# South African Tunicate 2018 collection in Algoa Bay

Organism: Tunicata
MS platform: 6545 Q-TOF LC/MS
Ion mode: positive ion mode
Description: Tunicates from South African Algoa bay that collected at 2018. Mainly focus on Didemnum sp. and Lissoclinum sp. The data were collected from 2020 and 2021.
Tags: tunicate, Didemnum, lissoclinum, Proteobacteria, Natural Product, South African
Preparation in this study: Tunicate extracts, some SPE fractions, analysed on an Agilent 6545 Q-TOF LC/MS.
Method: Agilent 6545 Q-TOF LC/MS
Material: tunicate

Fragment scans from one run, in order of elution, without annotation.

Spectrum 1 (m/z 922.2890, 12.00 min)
tall (>30%): 355.0678, 371.0993, 372.1029, 445.1220, 446.1234, 447.1139
medium (5-30%): 262.1696, 281.0486, 356.0717, 357.0743, 373.1019, 429.0856, 430.0947, 745.1852

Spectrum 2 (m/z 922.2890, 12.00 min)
tall (>30%): 73.0463, 266.9977, 281.0498
medium (5-30%): 107.0863, 147.0645, 207.0333, 267.9961, 268.9953, 282.0459, 283.0501, 326.9611, 341.0171, 343.0140, 355.0708

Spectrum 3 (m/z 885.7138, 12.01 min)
tall (>30%): 885.7131
medium (5-30%): 335.2113, 751.3922
short (<5%): 416.2666, 604.4365, 613.5054, 853.6150

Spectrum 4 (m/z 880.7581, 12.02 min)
tall (>30%): 113.0950, 230.1460, 384.2250, 479.3680, 520.2697, 551.5057, 607.4875, 619.4545, 777.5537, 845.7084, 880.7570
medium (5-30%): 121.1006, 425.2997, 458.3314

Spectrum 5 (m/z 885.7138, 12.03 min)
tall (>30%): 885.7103
medium (5-30%): 155.1052, 233.1506, 267.9229, 490.2852, 617.5093, 619.3954, 629.4731, 660.4554, 752.3829, 779.6058
short (<5%): 297.2250, 571.4677, 591.5446

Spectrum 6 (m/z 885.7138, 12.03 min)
tall (>30%): 335.2190, 885.7137
medium (5-30%): 99.0792, 202.0965, 215.1415, 224.0987, 435.2519, 495.3972, 595.4743, 629.4733, 630.4758, 685.4205
short (<5%): 143.1226, 582.3779

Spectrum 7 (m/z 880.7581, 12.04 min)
tall (>30%): 94.0715, 157.1199, 165.1256, 241.1920, 260.2041, 277.1762, 277.2230, 295.2268, 551.5001, 553.4951, 572.4632, 607.4891, 864.7324, 880.7612

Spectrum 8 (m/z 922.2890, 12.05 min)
tall (>30%): 73.0459, 147.0639, 341.0179, 355.0692
medium (5-30%): 221.0799, 267.0000, 281.0487, 282.0564, 342.0156, 343.0186, 356.0683, 357.0683, 371.0957, 430.0919

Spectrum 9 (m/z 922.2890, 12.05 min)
tall (>30%): 73.0466, 266.9982, 281.0502
medium (5-30%): 57.0322, 81.0684, 147.0631, 161.0960, 223.0621, 268.9951, 324.9879, 325.9829, 341.0190, 355.0673, 356.0687

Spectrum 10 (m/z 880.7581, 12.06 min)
tall (>30%): 121.1000, 157.1225, 175.1135, 277.2110, 479.3746, 551.4948, 578.4433, 583.4733, 589.4824, 607.4947, 608.4901, 633.4061, 880.7501
medium (5-30%): 846.7195

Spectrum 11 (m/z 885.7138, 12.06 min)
tall (>30%): 885.7116
medium (5-30%): 355.1327, 370.2137, 606.4808, 629.4579, 751.3994
short (<5%): 568.5317, 613.4889, 761.4971, 799.5854, 799.7525, 870.7041

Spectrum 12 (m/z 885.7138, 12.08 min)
tall (>30%): 885.7153
medium (5-30%): 233.1861, 283.0153, 286.2248, 452.0825, 485.3348, 630.4759, 751.3795, 751.4378, 807.3860
short (<5%): 242.1239, 387.2615, 576.4380, 832.0634

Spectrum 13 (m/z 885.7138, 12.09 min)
tall (>30%): 629.4737, 885.7166
medium (5-30%): 67.0529, 137.1310, 283.2606, 335.2190, 587.3865, 602.4476, 630.4692, 644.5688, 679.5384, 806.7275, 841.5905, 849.5891

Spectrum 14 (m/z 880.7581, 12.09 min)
tall (>30%): 113.0935, 140.1138, 163.1477, 165.1254, 203.1409, 259.2025, 551.5054, 552.5074, 569.4353, 589.4788, 608.4906, 880.7551
medium (5-30%): 477.3907, 669.4669

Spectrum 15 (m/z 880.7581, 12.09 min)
tall (>30%): 85.1009, 95.0879
medium (5-30%): 69.0687, 79.0530, 123.1155, 131.0840, 143.1157, 175.1456, 277.2184, 278.2174, 313.2729, 345.1263, 552.5063, 553.5056

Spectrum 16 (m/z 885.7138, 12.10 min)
tall (>30%): 885.7123
medium (5-30%): 82.0713, 117.0876, 422.2775, 549.4832, 565.5120, 571.3585, 633.4754, 702.5718, 829.5169
short (<5%): 183.1121, 616.3356, 677.5667, 716.5872

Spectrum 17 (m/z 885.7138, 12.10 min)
tall (>30%): 313.1790, 631.4719, 885.7172
medium (5-30%): 135.0798, 228.0633, 277.2143, 365.1569, 411.2639, 502.3164, 625.3584, 629.4687, 677.5807, 710.5723, 789.5751

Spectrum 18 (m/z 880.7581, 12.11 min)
tall (>30%): 85.1002, 153.0871, 277.2160, 295.2239, 589.4756, 607.4916, 608.4935, 880.7638
medium (5-30%): 333.2430, 351.2477, 425.2441, 551.5057, 569.4537, 621.3693

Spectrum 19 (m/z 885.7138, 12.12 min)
tall (>30%): 71.0488, 313.1767, 335.2173, 336.2207, 593.3817, 629.4722, 630.4752, 885.7125
medium (5-30%): 147.1175, 305.1682, 573.4810, 589.4095, 795.6973, 827.4948

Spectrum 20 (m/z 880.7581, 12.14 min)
tall (>30%): 131.0871, 203.1393, 209.1331, 256.2538, 313.2760, 333.2356, 477.3885, 478.3983, 498.3891, 607.4990, 608.4996, 863.7205, 865.6912, 880.7610

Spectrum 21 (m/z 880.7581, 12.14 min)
tall (>30%): 58.0722, 85.0281, 99.0765, 123.1154, 141.0684, 269.1186, 283.2607, 551.5095, 589.4857, 597.4431, 626.5168, 834.5173, 837.6025, 848.5370

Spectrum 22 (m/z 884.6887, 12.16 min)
tall (>30%): 57.0703, 197.1282, 317.1883, 321.1680, 335.2169, 336.2200, 463.3414, 756.4956
medium (5-30%): 305.2282, 337.2356, 629.4662, 686.5463, 703.5859, 851.6685

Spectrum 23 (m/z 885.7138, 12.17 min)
tall (>30%): 307.2053, 885.7122
medium (5-30%): 265.1936, 267.0776, 278.1830, 349.1599, 510.5034, 545.4385, 577.4719, 629.4747, 717.4899, 849.6180, 851.5940
short (<5%): 535.4693

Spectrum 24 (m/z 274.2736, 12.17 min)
tall (>30%): 57.0691, 274.2697
medium (5-30%): 256.2670
short (<5%): 57.0927

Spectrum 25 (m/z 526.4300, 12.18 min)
tall (>30%): 71.0501, 140.1501, 206.2288, 327.1989, 408.0416
medium (5-30%): 111.1153, 133.0867, 177.1100, 183.2070
short (<5%): 327.9283

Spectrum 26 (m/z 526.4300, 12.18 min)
tall (>30%): 89.0603, 173.1154, 204.1738
medium (5-30%): 151.1275, 468.3229

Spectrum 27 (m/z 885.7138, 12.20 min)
tall (>30%): 885.7085
medium (5-30%): 227.0241, 335.2117, 345.2486, 499.4219, 572.4743, 591.5373, 599.4235, 658.5123, 782.5485, 850.6229, 852.6244
short (<5%): 741.6227

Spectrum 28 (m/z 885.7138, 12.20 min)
tall (>30%): 91.0522, 104.9827, 158.1250, 335.2137, 885.7139
medium (5-30%): 272.1589, 336.2173, 461.3255, 521.4654, 546.4460, 619.5704, 659.3508, 815.4741, 851.4269

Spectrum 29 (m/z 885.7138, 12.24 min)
tall (>30%): 885.7086
medium (5-30%): 145.0996, 285.2237, 305.1689, 512.0831, 627.4486, 648.2359, 752.3912, 753.3877, 793.6323, 822.8038, 855.5905, 868.7125
short (<5%): 213.1273

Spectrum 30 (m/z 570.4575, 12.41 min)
tall (>30%): 133.0877, 143.0693, 177.1161, 199.1260, 207.1216, 282.2510, 371.2262
medium (5-30%): 79.0513, 243.1002, 261.2192, 521.4968

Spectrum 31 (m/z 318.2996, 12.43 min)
tall (>30%): 185.1150, 256.2631, 257.2592, 318.3033
medium (5-30%): 244.1105

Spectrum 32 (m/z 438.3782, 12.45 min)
tall (>30%): 57.0702, 149.0975
medium (5-30%): 119.0532, 197.0951, 296.2374
short (<5%): 160.1143

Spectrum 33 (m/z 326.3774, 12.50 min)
tall (>30%): 326.3743
medium (5-30%): 89.0594, 149.1292, 202.1660
short (<5%): 186.2238, 238.0396

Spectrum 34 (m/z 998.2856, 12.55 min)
tall (>30%): 221.0840, 223.0630, 281.0510, 341.0164, 355.0668, 372.1016, 429.0854
medium (5-30%): 147.0688, 162.0974, 185.1318, 342.0197, 430.0934, 438.1933, 702.4207

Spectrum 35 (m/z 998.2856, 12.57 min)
tall (>30%): 73.0458, 157.1031, 223.0615, 281.0483, 341.0187, 355.0695, 357.0652, 371.1037, 429.0878, 433.2910
medium (5-30%): 223.0807, 372.0961, 417.0378, 652.1356

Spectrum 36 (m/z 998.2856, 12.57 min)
tall (>30%): 73.0473, 147.0645, 266.9995, 281.0479, 341.0175, 355.0697
medium (5-30%): 75.0421, 153.1254, 223.0611, 259.1288, 265.0196, 343.0182, 357.0764, 417.2215

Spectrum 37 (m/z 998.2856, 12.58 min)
tall (>30%): 161.0981, 171.1142, 281.0539, 341.0204, 355.0719, 356.0659, 358.0676, 427.1652, 429.0895
medium (5-30%): 73.0475, 282.0457, 357.0671, 390.3124, 447.1242

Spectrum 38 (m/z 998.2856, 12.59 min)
tall (>30%): 73.0463, 75.0411, 266.9981, 349.1946
medium (5-30%): 81.0688, 132.0870, 177.1611, 207.0311, 216.1210, 240.1465, 325.9836, 343.0127, 355.0659, 681.4397

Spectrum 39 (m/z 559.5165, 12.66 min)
tall (>30%): 559.5165
short (<5%): 69.0703

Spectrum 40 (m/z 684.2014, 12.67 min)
tall (>30%): 341.0160, 429.0877, 430.0874, 431.0869
medium (5-30%): 73.0462, 147.0658, 221.0832, 223.0627, 281.0490, 355.0702, 356.0735, 357.0684, 432.0877, 684.2088

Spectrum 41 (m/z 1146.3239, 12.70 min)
tall (>30%): 207.0336, 281.0489, 341.0146, 355.0708, 371.1019, 429.0860, 503.1047
medium (5-30%): 221.0841, 223.0628, 343.0136, 356.0716, 357.0666, 373.0949, 430.0874

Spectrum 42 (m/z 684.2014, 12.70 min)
tall (>30%): 221.0828, 341.0170, 343.0138, 355.0699, 429.0894, 430.0886, 431.0875, 684.2001
medium (5-30%): 147.0647, 207.0324, 281.0537, 295.0995, 356.0690, 432.0843

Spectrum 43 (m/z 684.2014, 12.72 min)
tall (>30%): 355.0685, 429.0869, 430.0890
medium (5-30%): 73.0471, 147.0669, 221.0845, 281.0528, 295.1037, 341.0174, 342.0192, 356.0698, 357.0667, 431.0856, 684.2037

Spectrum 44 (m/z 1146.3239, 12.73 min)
tall (>30%): 297.1005, 341.0127, 355.0683, 356.0744, 371.0985, 372.1022, 429.0872, 445.1156, 503.1031, 690.4771, 1111.3009
medium (5-30%): 373.1059, 446.1166, 1097.2577

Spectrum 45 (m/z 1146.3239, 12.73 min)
tall (>30%): 281.0513, 341.0167, 355.0691, 356.0730, 371.0995, 429.0884
medium (5-30%): 73.0461, 221.0848, 266.9973, 299.0755, 342.0207, 372.1015, 430.0878, 445.1211

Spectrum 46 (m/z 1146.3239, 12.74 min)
tall (>30%): 73.0464, 147.0641, 266.9973, 281.0497, 341.0175, 343.0135, 355.0705
medium (5-30%): 75.0505, 207.0331, 223.0619, 282.0504, 356.0702, 429.0904, 675.3408

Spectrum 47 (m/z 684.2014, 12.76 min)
tall (>30%): 429.0876
medium (5-30%): 73.0458, 147.0658, 221.0836, 222.0821, 281.0491, 324.9837, 341.0197, 355.0693, 356.0674, 400.9841, 430.0884, 431.0800, 684.2022

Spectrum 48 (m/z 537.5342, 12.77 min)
tall (>30%): 133.0842, 281.2934, 282.2792, 283.2821, 299.3039, 300.3069, 537.5302
medium (5-30%): 89.0593, 299.9937, 327.1994
short (<5%): 309.3279, 469.1878

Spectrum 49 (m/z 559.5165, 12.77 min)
tall (>30%): 559.5159
short (<5%): 270.1810

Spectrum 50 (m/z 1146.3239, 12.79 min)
tall (>30%): 355.0686, 371.1004, 372.1005, 429.0923, 445.1182
medium (5-30%): 221.0837, 281.0498, 295.1029, 373.0965, 430.0891, 446.1205, 503.1080, 1112.2781, 1113.2870

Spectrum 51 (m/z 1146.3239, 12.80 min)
tall (>30%): 355.0700, 371.1014, 372.1029, 429.0876, 430.0897, 445.1184
medium (5-30%): 281.0496, 356.0687, 373.0996, 446.1206, 503.1070, 519.1348, 520.1379, 1113.2847

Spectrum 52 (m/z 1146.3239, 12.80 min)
tall (>30%): 281.0504, 341.0157, 355.0694, 356.0706, 357.0701, 371.1002, 429.0880
medium (5-30%): 73.0470, 207.0306, 221.0818, 342.0182, 372.1001, 430.0872, 431.0881

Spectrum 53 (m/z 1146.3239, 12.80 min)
tall (>30%): 73.0466, 147.0645, 266.9992, 281.0505, 341.0169, 355.0697
medium (5-30%): 207.0328, 221.0842, 282.0514, 326.9651, 342.0173, 343.0139, 356.0715, 357.0664

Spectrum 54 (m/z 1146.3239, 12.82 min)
tall (>30%): 355.0698, 371.0999, 372.1024, 429.0874, 445.1189
medium (5-30%): 223.0628, 281.0507, 356.0704, 430.0898, 446.1197, 447.1136, 503.1037, 520.1376, 1113.2860

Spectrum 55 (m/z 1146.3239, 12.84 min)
tall (>30%): 281.0503, 341.0173, 355.0692, 356.0707, 371.1010, 429.0881
medium (5-30%): 147.0665, 223.0654, 266.9981, 342.0179, 357.0667, 372.1017, 373.1023, 430.0892

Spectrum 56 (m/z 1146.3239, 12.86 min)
tall (>30%): 355.0697, 371.1006, 372.1023, 429.0901, 445.1216
medium (5-30%): 281.0523, 356.0721, 373.0931, 446.1217, 447.1177, 503.1084, 504.1074, 519.1370, 1146.3190

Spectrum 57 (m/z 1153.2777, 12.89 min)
tall (>30%): 1153.2738
medium (5-30%): 293.1570, 433.0807, 578.1243, 656.1512, 994.1222

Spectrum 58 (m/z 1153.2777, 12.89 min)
tall (>30%): 1153.2830
medium (5-30%): 80.9524, 223.0676, 349.0018, 357.0669, 359.0623, 384.2176, 807.4466, 1117.7164, 1136.7332
short (<5%): 281.0498, 1012.7072, 1045.6897

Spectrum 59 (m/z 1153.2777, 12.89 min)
tall (>30%): 164.9177, 253.9809, 283.0559, 344.0159, 409.1654, 832.5516, 1126.5859, 1153.2819
medium (5-30%): 139.0382, 795.5451, 816.3654, 850.5853, 865.3854, 901.3984

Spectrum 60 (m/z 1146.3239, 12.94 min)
tall (>30%): 355.0708, 371.0997, 372.1012, 429.0876, 445.1219
medium (5-30%): 281.0494, 356.0753, 369.1220, 373.0987, 446.1195, 447.1170, 504.1100, 1113.2905, 1146.3199
